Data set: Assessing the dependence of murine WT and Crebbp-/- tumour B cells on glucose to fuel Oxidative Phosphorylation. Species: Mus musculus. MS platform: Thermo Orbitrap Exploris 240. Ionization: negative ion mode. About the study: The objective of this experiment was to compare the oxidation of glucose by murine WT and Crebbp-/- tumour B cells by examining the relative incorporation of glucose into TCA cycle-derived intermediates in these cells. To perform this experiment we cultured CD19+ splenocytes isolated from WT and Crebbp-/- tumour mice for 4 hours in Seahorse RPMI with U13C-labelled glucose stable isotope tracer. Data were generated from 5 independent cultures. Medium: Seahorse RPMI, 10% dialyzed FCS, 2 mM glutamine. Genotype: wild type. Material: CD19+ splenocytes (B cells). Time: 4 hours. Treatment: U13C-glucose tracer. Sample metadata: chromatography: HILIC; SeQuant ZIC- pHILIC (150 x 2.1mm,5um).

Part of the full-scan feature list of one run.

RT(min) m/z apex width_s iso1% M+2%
0.25 166.054 5.8e6 15 - -
0.25 94.981 1.0e6 5 - -
0.27 81.046 2.0e6 4 - -
0.32 169.098 8.1e5 16 - -
0.33 81.046 1.9e6 7 - -
0.33 94.981 1.1e6 6 - -
0.43 94.981 1.1e6 10 - -
0.49 135.093 1.6e6 8 - -
0.51 169.098 8.6e5 10 - -
0.53 166.054 5.8e6 10 - -
0.53 237.124 7.7e5 14 - -
0.61 135.093 1.6e6 22 - -
0.62 94.981 1.1e6 26 - -
0.69 166.054 5.9e6 6 - -
0.77 166.054 6.2e6 6 - -
0.77 169.098 8.2e5 5 - -
0.86 166.054 6.0e6 5 - -
0.86 169.098 8.3e5 10 - -
0.90 81.046 2.0e6 7 - -
0.93 166.054 6.1e6 5 - -
1.01 166.054 6.2e6 9 - -
1.03 169.098 8.5e5 12 - -
1.04 81.046 1.8e6 6 - -
1.04 94.981 1.0e6 6 - -
1.14 94.981 9.9e5 7 - -
1.19 157.123 9.3e5 6 - -
1.19 80.965 7.3e5 8 - -
1.20 885.550 5.9e6 10 48 16
1.20 834.529 3.7e6 10 57 26
1.20 810.530 2.4e6 9 48 -
1.20 81.046 2.2e6 13 - -
1.20 786.529 2.1e6 9 49 13
1.20 883.534 1.0e6 10 45 -
1.22 666.060 1.4e6 12 48 13
1.22 857.519 9.9e5 11 55 -
1.23 135.093 1.8e6 16 - -
1.25 748.529 9.9e5 20 - -
1.25 790.540 9.0e5 19 - -
1.26 766.540 3.1e6 20 48 12
1.26 202.079 2.9e6 5 - -
1.26 746.513 2.6e6 19 69 -
1.26 298.943 1.8e6 9 5 -
1.26 762.508 1.1e6 17 53 -
1.28 738.508 1.4e6 16 51 -
1.28 281.249 1.0e6 18 20 -
1.28 764.525 9.2e5 17 49 -
1.28 750.546 7.5e5 21 - -
1.29 265.148 8.5e6 10 13 4
1.29 697.291 3.5e6 13 36 -
1.29 311.169 3.1e6 10 22 -
1.29 842.555 2.4e6 19 - -
1.29 325.184 2.4e6 11 20 -
1.29 251.096 1.8e6 7 9 -
1.29 297.153 1.5e6 9 15 7
1.29 209.085 1.3e6 9 9 -
1.29 655.422 9.6e5 12 46 12
1.29 339.200 8.2e5 14 31 -
1.29 362.237 7.6e5 9 26 -
1.29 309.174 7.3e5 8 17 -
1.31 819.559 1.2e6 18 - -
1.31 870.587 9.5e5 20 64 -
1.31 868.571 7.2e5 19 - -
1.31 771.519 7.1e5 15 - -
1.32 283.253 1.7e6 6 16 -
1.32 94.981 1.1e6 8 - -
1.34 846.588 8.6e5 19 - -
1.35 283.264 2.3e8 17 20 -
1.35 818.556 2.6e6 19 - -
1.35 722.513 2.5e6 16 41 -
1.35 311.296 2.5e6 16 24 -
1.35 81.046 2.2e6 9 - -
1.35 394.281 1.5e6 11 11 -
1.35 843.559 1.2e6 20 71 -
1.35 713.575 1.2e6 16 - -
1.35 284.263 9.5e5 13 - -
1.35 685.543 7.4e5 15 50 -
1.37 255.233 3.2e8 16 17 1
1.37 269.249 1.9e6 17 21 -
1.37 239.060 1.2e6 10 - -
1.37 375.311 1.1e6 16 27 -
1.37 70.816 9.3e5 17 - -
1.37 241.217 8.2e5 15 18 -
1.40 393.278 5.7e6 12 - -
1.40 202.079 4.7e6 15 18 -
1.40 227.202 3.8e6 15 17 -
1.40 329.270 1.4e6 13 19 -
1.40 694.568 1.3e6 13 - -
1.40 687.578 1.3e6 12 48 14
1.40 255.221 9.7e5 8 - -
1.40 722.599 9.7e5 14 - -
1.40 279.124 8.3e5 11 - -
1.40 715.610 7.9e5 13 46 -
1.40 659.547 7.6e5 12 55 -
1.41 695.564 6.1e6 14 47 10
1.41 723.595 4.4e6 13 43 12
1.41 285.271 3.8e6 16 7 -
1.41 283.256 2.2e6 11 13 -
1.41 395.275 1.9e6 12 26 -
1.41 365.246 1.7e6 13 26 27
1.41 135.093 1.7e6 14 - -
1.41 357.301 1.5e6 17 - -
1.41 413.197 1.4e6 12 - -
1.41 80.965 8.4e5 14 - -
1.43 255.226 2.8e6 11 - -
1.43 667.532 2.4e6 14 48 13
1.43 347.280 1.5e6 16 - -
1.43 157.123 1.5e6 17 - -
1.43 820.572 1.4e6 20 52 -
1.43 792.538 1.2e6 17 - -
1.43 94.981 1.0e6 7 - -
1.43 205.160 7.6e5 10 - -
1.45 166.054 3.7e6 6 - -
1.45 480.310 7.8e5 11 24 -
1.46 255.226 2.2e6 6 - -
1.48 165.041 2.2e6 8 4 11
1.49 584.357 9.4e6 11 31 6
1.49 582.341 7.4e5 9 33 -
1.51 81.046 2.4e6 10 - -
1.51 80.965 8.6e5 7 - -
1.52 556.326 1.2e7 9 29 6
1.52 409.236 9.4e5 9 30 -
1.54 171.103 1.1e6 6 10 -
1.55 166.054 5.2e6 4 - -
1.57 237.124 3.8e6 6 15 2
1.57 169.098 1.4e6 9 - -
1.58 184.086 1.2e7 5 4 -
1.58 182.076 4.6e6 5 19 8
1.58 139.093 1.9e6 5 7 -
1.58 367.172 1.4e6 3 23 -
1.58 310.130 9.8e5 5 20 -
1.58 185.087 9.1e5 4 - -
1.58 183.088 7.3e5 5 10 68
1.63 80.965 1.2e6 7 - -
1.63 94.981 1.2e6 13 - -
1.64 169.098 2.8e6 6 9 -
1.64 81.046 1.3e6 6 - -
1.64 218.103 1.0e6 6 - -
1.69 166.054 8.2e6 8 - -
1.71 80.965 1.1e6 6 - -
1.75 94.981 1.3e6 6 - -
1.75 170.997 8.7e5 42 - -
1.81 81.046 1.1e6 4 - -
1.83 75.009 1.6e7 4 - -
1.89 75.009 3.3e7 4 3 -
1.91 183.082 2.1e7 5 10 -
1.92 75.009 4.5e7 8 3 -
1.92 81.046 1.3e6 6 - -
1.95 75.009 4.5e7 4 3 -
1.95 91.022 1.4e6 7 - -
2.01 81.046 1.7e6 6 - -
2.01 135.093 1.7e6 6 - -
2.01 184.086 7.7e5 6 - -
2.04 75.009 5.0e7 7 3 -
2.06 166.054 5.8e6 12 - -
2.06 81.046 1.8e6 3 - -
2.07 94.981 1.2e6 6 - -
2.09 75.009 5.0e7 4 3 1
2.12 75.009 5.1e7 9 3 1
2.17 81.046 2.8e6 7 - -
2.17 149.108 8.4e5 12 - -
2.20 186.104 1.2e6 23 - -
2.21 75.009 4.6e7 4 - -
2.21 135.093 2.7e6 13 - -
2.21 149.108 9.9e5 4 - -
2.24 75.009 5.0e7 11 - -
2.24 98.949 9.5e5 12 - -
2.28 163.062 1.6e6 27 - -
2.29 200.119 9.0e5 7 - -
2.32 76.012 1.1e6 10 - -
2.34 75.009 3.2e7 4 0 -
2.34 135.093 4.2e6 7 - -
2.34 163.062 1.6e6 7 - -
2.37 75.009 2.9e7 7 0 -
2.40 81.046 6.5e6 8 5 -
2.40 135.093 5.0e6 4 - -
2.40 176.010 1.9e6 7 8 -
2.40 94.981 1.5e6 17 - -
2.40 200.119 1.2e6 7 - -
2.45 149.108 1.7e6 23 11 -
2.46 81.046 6.6e6 4 5 -
2.46 157.123 2.6e6 20 - -
2.46 94.981 1.6e6 19 - -
2.49 81.046 6.2e6 10 - -
2.49 186.104 2.4e6 16 - -
2.55 166.054 9.0e6 17 6 5
2.57 200.119 1.7e6 12 13 -
2.59 186.104 2.8e6 6 13 -
2.59 238.108 7.5e5 18 14 -
2.60 584.357 1.2e7 4 31 6
2.60 237.124 7.6e6 6 12 -
2.60 171.066 1.2e6 3 - -
2.60 480.309 9.5e5 4 28 -
2.60 570.341 8.1e5 4 31 -
2.60 110.025 7.9e5 4 - -
2.60 129.019 7.6e5 37 - -
2.62 556.326 1.2e7 4 27 4
2.62 157.123 2.3e6 6 - -
2.62 115.076 2.1e6 4 - -
2.62 157.087 9.7e5 4 - -
2.62 409.236 9.5e5 4 - -
2.62 185.082 9.5e5 4 - -
2.62 157.051 9.2e5 3 - -
2.62 226.109 8.8e5 3 - -
2.62 171.103 7.6e5 15 - -
2.63 183.082 3.3e8 3 - -
2.63 182.076 1.3e7 3 - -
2.63 75.009 4.4e6 5 4 1
2.63 202.079 4.0e6 4 17 -
2.63 85.030 1.9e6 4 - -
2.63 87.045 1.6e6 4 - -
2.63 482.254 1.4e6 5 57 -
2.63 389.154 9.7e5 3 26 -
2.63 80.965 7.8e5 51 - -
2.65 75.009 6.2e6 4 3 1
2.65 81.046 2.6e6 7 - -
2.69 75.009 2.1e6 6 - -
2.75 81.046 2.1e6 3 - -
2.80 94.981 1.7e6 5 1 -
2.80 178.051 7.4e5 5 - -
2.83 157.123 9.3e5 23 - -
2.85 166.054 6.5e6 17 - -
2.85 81.046 2.1e6 6 - -
2.86 94.981 1.7e6 7 - -
2.88 135.093 1.8e6 9 - -
2.90 81.046 2.1e6 9 - -
2.93 178.051 2.0e6 10 10 2
2.94 218.103 7.4e5 11 10 -
3.07 166.054 6.3e6 15 - -
3.08 166.018 7.1e6 6 - -
3.08 135.093 1.7e6 7 - -
3.10 81.046 2.0e6 4 - -
3.13 166.018 8.1e6 8 5 5
3.16 94.981 2.0e6 11 - -
3.18 135.093 1.8e6 10 - -
3.19 163.062 1.3e6 12 - -
3.24 81.046 2.1e6 6 - -
3.30 166.054 6.3e6 7 - -
3.35 94.981 2.2e6 11 - -
3.38 94.981 2.1e6 6 - -
3.40 170.997 7.1e5 49 - -
3.41 94.981 2.1e6 4 - -
3.41 81.046 2.0e6 11 - -
3.43 163.062 1.3e6 13 - -
3.49 81.046 2.0e6 12 - -
3.51 157.123 9.1e5 31 - -
3.54 94.981 2.4e6 9 - -
3.55 166.054 6.6e6 9 - -
3.55 237.124 7.5e5 57 - -
3.60 81.046 2.0e6 4 - -
3.66 237.091 9.9e5 12 - -
3.72 81.046 2.1e6 11 - -
3.72 237.091 1.2e6 4 - -
3.75 157.123 9.4e5 8 - -
3.79 237.091 1.8e6 4 - -
3.79 163.062 1.3e6 8 - -
3.83 166.054 6.2e6 18 - -
3.90 94.981 2.5e6 8 - -
3.94 81.046 2.1e6 7 - -
3.96 237.091 6.2e6 8 - -
3.96 135.093 1.8e6 70 - -
4.00 237.091 6.5e6 8 9 5
4.00 411.057 1.2e6 17 10 3
4.00 448.179 7.3e5 17 16 9
4.07 81.046 2.1e6 7 - -
4.07 163.062 1.3e6 19 - -
4.10 128.035 9.1e5 13 - -
4.15 163.062 1.4e6 7 - -
4.18 128.035 1.1e6 7 6 -
4.21 166.054 6.2e6 11 - -
4.21 170.997 8.0e5 29 - -
4.25 94.981 2.8e6 6 - -
4.29 94.981 2.9e6 11 - -
4.38 166.054 6.8e6 34 - -
4.41 81.046 2.1e6 13 - -
4.47 94.981 2.9e6 5 - -
4.49 163.062 1.3e6 15 - -
4.50 94.981 3.0e6 15 - -
4.52 81.046 2.1e6 10 - -
4.58 135.093 1.7e6 97 - -
4.60 94.981 3.0e6 3 - -
4.63 169.098 7.5e5 122 - -
4.65 237.124 7.3e5 18 - -
4.68 163.062 1.3e6 9 - -
4.69 94.981 3.0e6 12 - -
4.71 81.046 2.0e6 9 - -
4.72 237.124 8.5e5 36 - -
4.75 94.981 3.0e6 5 - -
4.75 157.123 9.2e5 8 - -
4.77 81.046 2.0e6 9 - -
4.79 172.958 7.2e5 26 - -
4.85 94.981 3.0e6 8 - -
4.85 170.997 8.8e5 41 - -
4.90 94.981 3.0e6 6 - -
4.90 172.958 7.4e5 7 - -
4.99 172.958 8.2e5 8 - -
5.04 166.054 6.4e6 15 - -
5.04 169.098 7.7e5 17 - -
5.10 169.098 8.0e5 9 - -
5.22 81.046 1.8e6 7 - -
5.24 172.958 9.6e5 13 - -
5.27 94.981 3.1e6 7 - -
5.32 94.981 3.1e6 7 - -
5.36 169.098 8.4e5 9 - -
5.41 172.958 1.1e6 9 - -
5.49 94.981 3.2e6 13 - -
5.49 172.958 1.2e6 7 - -
5.52 169.098 8.6e5 8 - -
5.55 166.054 6.9e6 39 - -
5.63 94.981 3.2e6 8 - -
5.69 124.122 1.9e6 4 - -
5.71 169.098 8.8e5 10 - -
5.72 94.981 3.3e6 5 - -
5.72 170.997 1.2e6 48 - -
5.75 124.122 3.4e6 4 - -
5.77 94.981 3.2e6 12 - -
5.77 81.046 1.5e6 23 - -
5.80 124.122 4.0e6 7 5 1
5.85 254.882 8.9e5 14 - -
5.86 80.917 1.2e6 12 - -
5.86 78.919 1.1e6 13 - -
5.86 252.884 8.4e5 14 - -
5.89 166.054 7.2e6 21 - -
5.93 172.958 1.1e6 11 - -
5.96 94.981 3.3e6 14 - -
6.00 163.062 1.2e6 5 - -
6.04 172.958 1.2e6 7 - -
6.07 94.981 3.2e6 16 - -
6.11 163.062 1.2e6 39 - -
6.13 80.965 8.0e5 111 - -
6.19 96.970 3.3e6 6 - -
6.19 226.996 1.5e6 16 8 36
6.21 210.932 2.8e6 6 - -
6.21 170.997 1.0e6 9 - -
6.24 237.124 9.2e5 36 - -
6.24 197.808 8.3e5 5 - -
6.27 208.935 8.3e6 12 - -
6.27 210.932 3.3e6 7 - -
6.27 286.912 2.5e6 11 - -
6.27 288.909 1.1e6 11 - -
6.27 232.925 9.7e5 12 - -
6.27 209.934 8.2e5 12 16 39
6.28 96.970 5.6e6 6 - -
6.30 330.919 2.8e6 17 24 42
6.30 312.908 2.3e6 16 24 45
6.30 196.065 1.0e6 9 - -
6.31 169.098 1.5e6 16 9 -
6.31 329.923 7.4e5 16 - -
6.33 96.970 6.2e6 5 - -
6.33 246.057 5.9e6 32 8 39
6.33 98.967 2.8e6 10 - -
6.33 92.928 1.3e6 20 - -
6.36 196.065 1.1e6 4 6 5
6.39 98.967 3.2e6 5 - -
6.41 196.065 9.8e5 10 7 6
6.42 96.970 8.4e6 8 - -
6.47 287.052 9.8e5 7 12 4
6.48 96.970 9.9e6 6 - -
6.58 96.970 1.1e7 10 1 39
6.61 196.065 9.2e5 5 - -
6.64 94.925 1.0e6 7 - -
6.65 232.925 9.4e5 11 - -
6.67 208.935 8.2e6 7 - -
6.67 210.932 3.4e6 8 - -
6.67 286.912 2.5e6 8 - -
6.67 288.909 1.1e6 9 - -
6.67 209.934 8.2e5 7 19 41
6.67 237.124 7.3e5 89 17 -
6.70 94.981 2.5e6 12 - -
6.70 226.996 1.6e6 14 7 31
6.75 163.062 1.2e6 7 - -
6.75 245.043 1.0e6 9 7 3
6.78 223.069 1.6e6 8 - -
6.81 81.046 1.2e6 73 - -
6.82 94.981 3.0e6 5 - -
6.82 187.092 1.2e6 10 - -
6.86 172.958 1.5e6 6 - -
6.86 80.965 8.8e5 51 - -
6.87 163.062 1.1e6 7 - -
6.95 94.981 3.3e6 8 - -
6.95 172.958 2.1e6 7 - -
6.96 166.054 6.4e6 42 6 -
6.98 208.935 1.4e6 8 - -
7.03 94.981 3.2e6 3 - -
7.04 163.062 1.2e6 7 - -
7.12 118.051 8.1e5 4 - -
7.18 304.135 1.2e6 8 5 -
7.18 118.051 1.1e6 4 5 -
7.21 94.981 3.3e6 17 - -
7.23 221.053 1.4e6 16 - -
7.25 172.958 1.6e6 12 - -
7.31 124.007 9.8e6 5 - -
7.31 94.981 3.4e6 8 - -
7.31 335.095 1.5e6 23 - -
7.31 297.973 1.1e6 8 - -
7.37 94.981 3.2e6 4 - -
7.38 124.007 2.7e7 13 0 5
7.38 163.062 1.2e6 28 - -
7.40 874.096 7.2e5 7 35 34
7.41 249.022 4.2e6 11 5 9
7.41 499.051 2.0e6 9 9 18
